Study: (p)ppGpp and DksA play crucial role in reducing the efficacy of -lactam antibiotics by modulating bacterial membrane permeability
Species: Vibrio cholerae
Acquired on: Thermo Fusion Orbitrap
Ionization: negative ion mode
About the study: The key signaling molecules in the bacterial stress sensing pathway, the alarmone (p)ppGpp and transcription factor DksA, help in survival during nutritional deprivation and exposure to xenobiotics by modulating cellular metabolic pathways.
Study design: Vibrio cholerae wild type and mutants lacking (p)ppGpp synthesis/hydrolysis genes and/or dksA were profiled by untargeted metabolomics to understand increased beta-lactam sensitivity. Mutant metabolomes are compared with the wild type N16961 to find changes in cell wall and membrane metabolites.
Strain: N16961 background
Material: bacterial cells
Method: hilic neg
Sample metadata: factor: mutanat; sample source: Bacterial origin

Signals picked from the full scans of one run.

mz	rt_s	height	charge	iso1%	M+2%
126.0170	70	2.6e4	-	-	-
169.0869	70	1.5e4	-	-	-
505.2081	72	6.0e4	-	-	-
135.8946	72	4.9e4	-	-	-
870.5331	72	4.2e4	-	-	-
180.0665	72	3.5e4	-	-	-
155.0713	72	2.9e4	-	-	-
113.0606	72	2.6e4	-	-	-
567.2356	72	2.2e4	-	-	-
285.2073	72	1.8e4	-	-	-
191.1077	72	1.3e4	-	-	-
772.5137	74	4.5e4	-	-	-
146.0246	74	3.1e4	-	-	-
153.0192	74	2.8e4	-	-	-
317.1607	74	2.8e4	-	-	-
115.0035	74	2.6e4	-	-	-
305.1608	74	2.6e4	-	-	-
842.5010	74	2.0e4	-	-	-
199.1340	74	1.9e4	-	-	-
241.1083	74	1.8e4	-	-	-
99.0450	74	1.7e4	-	-	-
185.0819	74	1.6e4	-	-	-
242.9854	74	1.6e4	-	-	-
289.1659	74	1.4e4	-	-	-
164.0716	74	9.5e3	-	-	-
141.0920	74	8.6e3	-	-	-
129.0919	76	4.2e4	-	-	-
449.2491	76	3.3e4	2	35	-
185.1183	76	2.1e4	-	-	-
259.1552	76	1.9e4	-	-	-
177.0556	76	1.9e4	-	-	-
136.0402	76	1.3e4	-	-	-
243.1239	76	1.1e4	-	-	-
257.1395	76	1.1e4	-	-	-
131.0712	77	5.8e4	-	-	-
126.0017	77	4.6e4	-	-	-
412.2990	77	3.8e4	-	-	-
576.2711	77	3.6e4	-	-	-
157.0869	77	3.4e4	-	-	-
364.2707	77	3.0e4	-	-	-
159.1025	77	2.9e4	-	-	-
241.0732	77	2.5e4	-	-	-
342.2400	77	2.5e4	-	-	-
187.0975	77	1.7e4	-	-	-
195.0411	77	1.6e4	-	-	-
277.1560	77	1.5e4	-	-	-
173.1182	77	1.3e4	-	-	-
313.1194	77	1.3e4	-	-	-
238.0722	77	1.2e4	-	-	-
273.1346	77	1.1e4	-	-	-
199.0976	77	1.1e4	-	-	-
635.4496	77	1.1e4	-	-	-
704.4881	79	5.1e4	-	-	-
401.2408	79	5.1e4	-	-	-
227.0133	79	5.0e4	-	-	-
514.3247	79	4.5e4	-	-	-
172.0073	79	2.6e4	-	-	-
224.1657	79	2.3e4	-	-	-
700.4922	79	2.1e4	1	47	-
145.0500	79	1.5e4	-	-	-
169.9917	79	1.4e4	-	-	-
873.4903	79	1.1e4	-	-	-
161.0818	79	9.5e3	-	-	-
141.9967	79	9.2e3	-	-	-
127.0763	79	9.2e3	-	-	-
139.9754	79	7.6e3	-	-	-
172.0978	81	4.6e4	-	-	-
511.3502	81	4.5e4	1	30	-
497.3345	81	4.4e4	-	-	-
717.5286	81	4.2e4	1	29	-
786.4704	81	2.8e4	1	36	-
784.4541	81	2.6e4	1	49	-
314.2088	81	2.5e4	-	-	-
812.4853	81	2.3e4	1	46	-
760.4097	81	1.9e4	-	-	-
328.2244	81	1.6e4	-	-	-
624.4346	81	1.5e4	-	-	-
201.0255	83	6.1e4	1	15	16
426.2613	83	4.8e4	-	-	-
134.0471	83	4.5e4	-	-	-
232.9755	83	4.0e4	-	-	-
117.0555	83	3.1e4	-	-	-
171.0298	83	2.6e4	-	-	-
788.4414	83	2.1e4	-	-	-
513.6652	83	2.0e4	-	-	-
762.4253	83	2.0e4	1	61	-
499.6498	83	1.8e4	-	-	-
338.2451	83	1.7e4	-	-	-
627.4091	83	1.7e4	-	-	-
187.0098	83	1.6e4	-	-	-
646.3368	83	1.6e4	-	-	-
119.0168	83	1.5e4	-	-	-
71.0136	83	1.4e4	-	-	-
509.6631	83	1.1e4	-	-	-
157.0505	83	1.1e4	-	-	-
185.0091	83	1.1e4	-	-	-
171.0661	83	9.0e3	-	-	-
236.9713	83	8.6e3	-	-	-
116.0715	83	8.6e3	-	-	-
74.0245	83	6.3e3	-	-	-
158.1266	83	5.8e3	-	-	-
500.6576	85	5.6e4	2	35	-
80.9166	85	5.3e4	-	-	-
418.1713	85	5.3e4	-	-	-
78.9187	85	5.0e4	-	-	-
420.1693	85	4.9e4	1	18	-
356.1036	85	4.3e4	-	-	-
531.2553	85	4.0e4	-	-	-
533.2533	85	3.6e4	-	-	-
174.0230	85	3.4e4	-	-	-
202.9874	85	3.0e4	-	-	-
225.1609	85	2.2e4	-	-	-
179.0381	85	2.2e4	-	-	-
234.9759	85	2.2e4	-	-	-
342.0880	85	1.9e4	-	-	-
91.0035	85	1.8e4	-	-	-
176.0386	85	1.6e4	-	-	-
95.0249	85	1.4e4	-	-	-
378.2280	85	1.4e4	-	-	-
515.3285	85	1.3e4	-	-	-
313.1772	85	1.3e4	-	-	-
109.0406	85	1.1e4	-	-	-
508.6549	85	1.1e4	-	-	-
140.9191	85	1.1e4	-	-	-
402.2441	85	1.0e4	-	-	-
85.0293	85	9.7e3	-	-	-
522.6706	85	8.9e3	-	-	-
108.0215	85	8.0e3	-	-	-
158.0821	85	7.6e3	-	-	-
102.0195	85	7.4e3	-	-	-
118.9693	85	7.4e3	-	-	-
88.0402	85	7.2e3	-	-	-
118.9306	86	4.8e4	-	-	-
132.9463	86	4.8e4	-	-	-
137.0243	86	3.2e4	-	-	-
118.9181	86	2.7e4	-	-	-
160.9412	86	2.5e4	-	-	-
162.0784	86	2.5e4	-	-	-
143.9155	86	2.3e4	-	-	-
296.0825	86	2.3e4	-	-	-
340.1264	86	2.1e4	-	-	-
116.9723	86	1.9e4	-	-	-
142.0201	86	1.6e4	-	-	-
99.9256	86	1.6e4	-	-	-
102.9566	86	1.6e4	-	-	-
112.9879	86	1.6e4	-	-	-
120.9276	86	1.5e4	-	-	-
134.9433	86	1.4e4	-	-	-
294.1210	86	1.4e4	-	-	-
130.0872	86	1.1e4	-	-	-
303.0835	86	9.0e3	-	-	-
140.9860	86	7.9e3	-	-	-
285.0730	86	7.4e3	-	-	-
234.1582	86	7.1e3	-	-	-
279.2332	86	6.7e3	-	-	-
218.9598	86	6.6e3	-	-	-
354.1421	88	5.1e4	1	17	-
98.9667	88	2.1e4	-	-	-
671.4661	88	1.7e4	1	37	-
135.9208	88	1.7e4	-	-	-
317.0993	88	1.7e4	-	-	-
138.0559	88	1.5e4	-	-	-
247.9557	88	1.1e4	-	-	-
150.0018	88	1.0e4	-	-	-
158.9950	88	9.9e3	-	-	-
227.0050	88	8.8e3	-	-	-
154.8493	88	8.8e3	-	-	-
135.9023	88	7.6e3	-	-	-
114.9339	88	7.6e3	-	-	-
124.0402	88	7.3e3	-	-	-
155.8655	90	5.9e4	-	-	-
96.9696	90	5.4e4	-	-	-
316.7230	90	4.8e4	-	-	-
482.5594	90	4.6e4	-	-	-
318.7202	90	3.9e4	-	-	-
410.6241	90	2.6e4	-	-	-
392.6528	90	2.6e4	-	-	-
201.8021	90	2.4e4	-	-	-
390.6554	90	2.1e4	-	-	-
119.9468	90	2.1e4	-	-	-
464.5884	90	1.9e4	-	-	-
540.5181	90	1.8e4	-	-	-
117.9285	90	1.8e4	-	-	-
468.5827	90	1.6e4	-	-	-
704.3574	90	1.3e4	-	-	-
154.8686	90	9.2e3	-	-	-
634.4194	90	8.3e3	-	-	-
301.1043	90	8.2e3	-	-	-
114.0195	90	7.1e3	-	-	-
773.5342	90	7.0e3	-	-	-
93.0344	90	6.8e3	-	-	-
231.0446	92	5.4e4	-	-	-
406.6297	92	4.9e4	-	-	-
408.6268	92	4.6e4	-	-	-
132.9000	92	4.2e4	-	-	-
192.0336	92	4.1e4	-	-	-
166.8349	92	4.0e4	-	-	-
336.6916	92	3.9e4	-	-	-
164.8379	92	3.5e4	-	-	-
480.5622	92	3.4e4	-	-	-
484.5567	92	3.2e4	-	-	-
335.0767	92	3.1e4	-	-	-
166.8365	92	3.1e4	-	-	-
242.7904	92	3.1e4	-	-	-
314.7259	92	2.9e4	-	-	-
137.8917	92	2.7e4	-	-	-
556.4920	92	2.7e4	-	-	-
158.8466	92	2.5e4	-	-	-
247.0097	92	2.4e4	-	-	-
466.5855	92	2.2e4	-	-	-
267.0214	92	2.2e4	-	-	-
404.6325	92	2.2e4	-	-	-
161.8422	92	2.2e4	-	-	-
240.7933	92	2.1e4	-	-	-
185.0568	92	2.1e4	-	-	-
155.9110	92	2.0e4	-	-	-
558.4894	92	1.9e4	-	-	-
554.4948	92	1.8e4	-	-	-
262.7589	92	1.8e4	-	-	-
168.8319	92	1.8e4	-	-	-
241.0830	92	1.7e4	-	-	-
257.1144	92	1.5e4	-	-	-
320.7175	92	1.5e4	-	-	-
300.1931	92	1.5e4	-	-	-
486.5540	92	1.4e4	-	-	-
244.7875	92	1.3e4	-	-	-
163.8393	92	1.3e4	-	-	-
166.8605	92	1.3e4	-	-	-
478.5649	92	1.3e4	-	-	-
157.0141	92	1.3e4	-	-	-
197.0568	92	1.3e4	-	-	-
100.9334	92	1.2e4	-	-	-
630.4250	92	1.2e4	-	-	-
312.1722	92	1.2e4	-	-	-
336.1698	92	1.1e4	-	-	-
241.1195	92	1.1e4	-	-	-
706.3546	92	1.1e4	-	-	-
330.2036	92	1.1e4	-	-	-
337.0739	92	1.0e4	-	-	-
338.6889	92	9.6e3	-	-	-
166.8331	92	9.5e3	-	-	-
192.9586	92	8.6e3	-	-	-
645.4513	92	8.5e3	-	-	-
391.0212	92	8.5e3	-	-	-
140.0352	92	7.5e3	-	-	-
208.0616	92	6.2e3	-	-	-
181.0142	92	5.2e3	-	-	-
130.8891	93	6.0e4	1	13	33
128.8920	93	5.6e4	-	-	-
194.9059	93	5.2e4	-	-	-
222.9681	93	4.1e4	-	-	-
115.9205	93	4.1e4	-	-	-
208.9346	93	3.7e4	-	-	-
220.0286	93	2.9e4	-	-	-
186.8285	93	2.7e4	-	-	-
166.9837	93	2.6e4	-	-	-
181.0506	93	1.9e4	-	-	-
202.9605	93	1.9e4	-	-	-
170.9968	93	1.7e4	-	-	-
186.0408	93	1.6e4	-	-	-
210.9316	93	1.5e4	-	-	-
159.8450	93	1.5e4	-	-	-
221.9707	93	1.1e4	-	-	-
168.8575	93	1.1e4	-	-	-
135.9708	93	1.0e4	-	-	-
106.0409	93	9.0e3	-	-	-
177.0416	93	8.2e3	-	-	-
338.1107	93	7.8e3	-	-	-
144.9233	93	7.5e3	-	-	-
135.0311	93	7.2e3	-	-	-
112.0402	93	7.0e3	-	-	-
264.0550	93	5.8e3	-	-	-
176.9810	93	5.0e3	-	-	-
745.5030	95	5.5e4	1	48	13
112.8969	95	4.7e4	-	-	-
144.8696	95	3.8e4	-	-	-
146.8666	95	3.5e4	-	-	-
717.4716	95	3.5e4	1	43	-
87.0450	95	2.4e4	-	-	-
96.9219	95	1.8e4	-	-	-
643.4350	95	1.4e4	-	-	-
134.8647	95	1.2e4	-	-	-
148.8637	95	1.1e4	-	-	-
114.8940	95	9.1e3	-	-	-
237.8350	95	8.8e3	-	-	-
130.9572	95	8.6e3	-	-	-
161.0454	95	5.2e3	-	-	-
158.9390	97	5.3e4	-	-	-
110.8998	97	4.9e4	-	-	-
159.9391	97	9.5e3	-	-	-
393.2780	99	2.9e4	-	-	-
395.2749	99	1.1e4	-	-	-
185.0222	99	1.1e4	-	-	-
248.1738	99	6.1e3	-	-	-
244.9825	99	5.5e3	-	-	-
402.2702	101	2.2e4	-	-	-
336.2677	101	1.7e4	-	-	-
364.2990	101	1.2e4	-	-	-
231.0101	101	6.1e3	-	-	-
374.2388	102	3.1e4	-	-	-
376.2359	102	2.1e4	-	-	-
368.2473	102	6.8e3	-	-	-
134.8659	102	5.7e3	-	-	-
308.2364	104	4.2e4	-	-	-
311.0654	104	7.2e3	-	-	-
166.0509	106	4.1e4	-	-	-
216.9055	106	2.1e4	-	-	-
161.9051	106	1.6e4	-	-	-
310.2334	106	1.6e4	-	-	-
163.9021	106	1.4e4	-	-	-
702.3097	106	1.4e4	-	-	-
948.7461	106	1.1e4	2	95	-
148.9936	106	9.0e3	-	-	-
847.4727	106	8.3e3	-	-	-
146.9965	108	2.8e4	-	-	-
340.9462	108	7.4e3	-	-	-
173.0042	108	6.8e3	-	-	-
367.2437	109	3.1e4	-	-	-
366.2499	109	2.3e4	-	-	-
112.0169	109	1.5e4	-	-	-
265.0413	109	1.4e4	-	-	-
506.6328	109	1.1e4	-	-	-
218.9026	109	9.6e3	-	-	-
950.2446	109	9.0e3	1	95	-
263.0442	111	3.8e4	-	-	-
845.6485	111	1.6e4	-	-	-
841.2419	111	1.2e4	-	-	-
924.3481	111	1.1e4	-	-	-
176.8433	111	9.0e3	-	-	-
844.9833	113	2.1e4	-	-	-
837.6739	113	2.0e4	-	-	-
700.9782	113	1.3e4	-	-	-
505.9671	113	1.1e4	-	-	-
986.9912	113	9.8e3	-	-	-
168.0665	113	7.7e3	-	-	-
701.6438	115	1.7e4	-	-	-
842.7396	115	1.2e4	-	-	-
696.9973	115	1.2e4	-	-	-
835.6771	115	8.0e3	-	-	-
659.3318	117	3.5e4	-	-	-
641.6641	117	2.2e4	-	-	-
926.3455	117	2.0e4	-	-	-
604.9972	117	1.8e4	-	-	-
587.9950	117	1.6e4	-	-	-
623.3310	117	1.5e4	-	-	-
842.9858	117	1.5e4	-	-	-
409.3207	117	1.3e4	-	-	-
747.6709	117	1.1e4	-	-	-
487.4941	117	1.1e4	-	-	-
165.0192	118	5.0e4	-	-	-
463.6550	118	2.3e4	-	-	-
764.6725	118	2.2e4	-	-	-
678.9968	118	2.1e4	-	-	-
837.2580	118	1.8e4	-	-	-
834.5121	118	1.7e4	-	-	-
679.6622	118	1.6e4	-	-	-
639.6670	118	1.6e4	-	-	-
492.3099	118	1.3e4	-	-	-
987.6567	118	1.0e4	-	-	-
570.9929	118	9.3e3	-	-	-
339.9476	118	8.6e3	-	-	-
458.9956	118	7.1e3	-	-	-
659.9977	120	3.2e4	-	-	-
445.9875	120	2.5e4	-	-	-
977.3521	120	2.2e4	-	-	-
695.0002	120	1.9e4	-	-	-
844.3171	120	1.8e4	-	-	-
787.0005	120	1.8e4	-	-	-
479.3259	120	1.6e4	-	-	-
606.3290	120	1.6e4	-	-	-
781.6751	120	1.6e4	-	-	-
702.9754	120	1.4e4	-	-	-
214.9085	120	1.4e4	-	-	-
589.3266	120	1.4e4	-	-	-
748.3363	120	1.3e4	-	-	-
980.3467	120	1.1e4	-	-	-
747.0044	120	9.8e3	-	-	-
496.9937	122	3.2e4	-	-	-
834.6783	122	3.2e4	-	-	-
872.6760	122	2.7e4	-	-	-
802.0054	122	2.6e4	-	-	-
927.0110	122	2.1e4	-	-	-
444.6560	122	2.0e4	-	-	-
516.9911	122	2.0e4	-	-	-
732.6659	122	1.8e4	-	-	-
661.9947	122	1.7e4	-	-	-
764.0071	122	1.5e4	-	-	-
878.2577	122	1.4e4	2	74	-
948.0069	122	1.4e4	-	-	-
839.2543	122	1.3e4	-	-	-
846.9795	122	1.3e4	-	-	-
549.9970	122	1.2e4	-	-	-
443.3249	122	9.4e3	-	-	-
518.9884	122	9.1e3	-	-	-
660.6634	124	2.9e4	-	-	-
435.4894	124	2.6e4	-	-	-
426.9883	124	2.1e4	-	-	-
836.3425	124	1.8e4	-	-	-
925.6802	124	1.7e4	-	-	-
731.0018	124	1.4e4	3	148	-
